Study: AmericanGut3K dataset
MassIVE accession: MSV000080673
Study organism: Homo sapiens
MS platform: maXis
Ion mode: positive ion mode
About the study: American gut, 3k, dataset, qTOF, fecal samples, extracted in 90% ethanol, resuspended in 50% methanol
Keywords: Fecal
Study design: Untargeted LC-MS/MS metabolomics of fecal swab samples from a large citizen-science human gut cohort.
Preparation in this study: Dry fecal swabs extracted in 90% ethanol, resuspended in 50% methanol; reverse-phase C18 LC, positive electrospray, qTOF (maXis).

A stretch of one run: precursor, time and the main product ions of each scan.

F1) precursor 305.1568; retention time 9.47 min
91.058:6 136.084:3 147.106:4 168.043:4 169.049:3 170.034:4 191.026:3 212.241:8 232.067:5 303.141:9 305.157:100

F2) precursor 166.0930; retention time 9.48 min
84.047:8 123.082:4 124.089:100 125.086:11 148.090:5 149.082:5

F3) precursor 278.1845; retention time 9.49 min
117.074:37 124.086:65 141.067:47 147.095:43 161.092:55 179.091:61 189.069:61 191.088:90 192.088:41 204.104:100 205.099:53 208.968:47 218.107:80 233.135:86

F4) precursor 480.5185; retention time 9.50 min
87.047:5 88.874:7 117.094:7 147.009:5 228.229:5 232.112:5 256.265:9 267.180:6 272.873:6 284.344:7 293.051:5 311.132:7 462.942:5 480.514:100

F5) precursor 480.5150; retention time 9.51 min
89.061:3 90.981:3 98.986:3 99.116:3 133.089:3 184.892:3 243.888:3 254.064:3 256.306:4 283.179:3 303.243:3 421.339:4 425.221:3 480.517:100

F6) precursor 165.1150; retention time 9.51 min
83.063:12 84.045:9 85.062:4 120.080:4 124.089:100 125.074:5 125.090:13 135.100:6 148.085:17 165.112:61

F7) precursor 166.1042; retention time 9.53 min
124.089:100 125.073:12 148.087:5

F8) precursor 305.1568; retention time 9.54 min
80.952:10 89.062:4 91.055:5 151.010:4 212.238:10 233.110:4 245.039:2 257.999:2 261.168:3 286.281:7 303.144:10 303.239:3 305.158:100

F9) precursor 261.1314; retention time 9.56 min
90.977:4 118.970:4 126.031:4 175.066:5 176.082:5 176.146:5 201.102:4 216.141:4 245.155:10 259.159:7 261.133:100

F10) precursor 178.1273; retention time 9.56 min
119.051:14 122.100:5 137.115:7 159.092:5 178.124:100

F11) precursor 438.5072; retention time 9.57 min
98.984:10 173.115:2 194.016:3 208.867:4 209.066:2 212.039:4 233.026:5 267.146:2 351.178:3 368.816:2 381.163:2 421.356:3 436.981:2 438.506:100

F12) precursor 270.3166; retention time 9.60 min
80.951:7 85.104:4 101.062:4 115.054:5 185.959:5 186.111:6 193.195:5 211.045:6 225.093:6 227.263:4 233.070:5 241.789:8 254.247:5 270.319:100

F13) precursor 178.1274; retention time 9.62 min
91.045:34 94.033:28 96.080:22 119.050:100 134.079:27 137.106:37 162.099:35

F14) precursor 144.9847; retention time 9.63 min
85.042:11 87.020:3 103.055:3 104.046:18 105.897:3 121.921:4 121.968:100 122.966:4 123.969:5 131.963:23 144.982:18

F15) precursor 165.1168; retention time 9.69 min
81.058:5 84.068:4 107.061:3 122.047:5 123.094:11 124.088:99 125.075:13 126.056:3 147.096:3 165.114:100

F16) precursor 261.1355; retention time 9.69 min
119.062:5 132.074:3 146.057:4 164.920:5 165.140:5 177.077:4 202.107:4 220.139:3 261.132:100

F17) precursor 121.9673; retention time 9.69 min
105.045:23 121.967:100

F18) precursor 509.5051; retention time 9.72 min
103.930:10 206.898:10 253.264:29 254.251:98 255.252:21 258.315:11 271.277:37 281.293:11 282.282:91 283.282:27 310.309:15 352.243:10 506.527:13 509.510:100

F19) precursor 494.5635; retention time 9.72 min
115.080:3 139.981:3 140.064:3 170.034:3 227.796:3 233.043:3 235.915:3 257.996:3 268.914:3 325.998:3 361.317:3 436.362:3 492.563:3 494.569:100

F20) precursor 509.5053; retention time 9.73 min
158.968:8 165.070:6 170.039:8 216.943:8 253.264:9 254.248:69 255.247:11 281.293:9 282.281:52 283.281:23 310.314:8 507.291:6 507.348:13 509.510:100

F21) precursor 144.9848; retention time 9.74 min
103.051:3 104.047:14 121.023:5 121.968:100 122.968:9 123.971:6 131.963:27 133.962:5 144.983:39

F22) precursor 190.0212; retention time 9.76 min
87.022:31 87.979:53 104.009:100 104.050:44 105.005:20 107.064:36 108.906:22 110.079:26 135.050:22 147.043:20 148.085:20 172.090:21 173.033:43 190.018:22

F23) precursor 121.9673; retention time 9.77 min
121.966:100 122.075:86 122.099:59

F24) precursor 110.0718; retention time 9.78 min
96.069:7 110.074:100

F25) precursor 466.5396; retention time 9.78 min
161.134:3 197.096:4 217.914:4 227.960:4 230.986:3 233.029:4 246.097:3 268.138:3 283.184:2 348.188:3 365.181:4 448.977:3 464.515:5 466.537:100

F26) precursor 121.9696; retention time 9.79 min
95.059:21 96.078:13 98.951:11 121.967:100

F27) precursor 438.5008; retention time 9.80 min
82.950:2 87.982:2 98.986:7 162.995:2 178.168:3 195.106:2 211.044:7 255.014:2 336.970:3 379.335:3 411.926:3 436.181:2 436.221:3 438.507:100

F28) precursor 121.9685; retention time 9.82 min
82.066:9 83.064:11 107.078:14 121.969:100

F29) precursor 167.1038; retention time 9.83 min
83.064:6 85.081:5 97.076:3 109.042:4 124.090:100 125.074:15 125.088:20 126.102:4 149.067:4 149.085:3

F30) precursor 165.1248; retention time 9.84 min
83.064:19 84.048:6 110.082:5 119.068:8 123.058:5 123.082:6 124.089:100 125.070:5 147.093:4 148.082:5 148.977:8 149.097:4 150.056:8
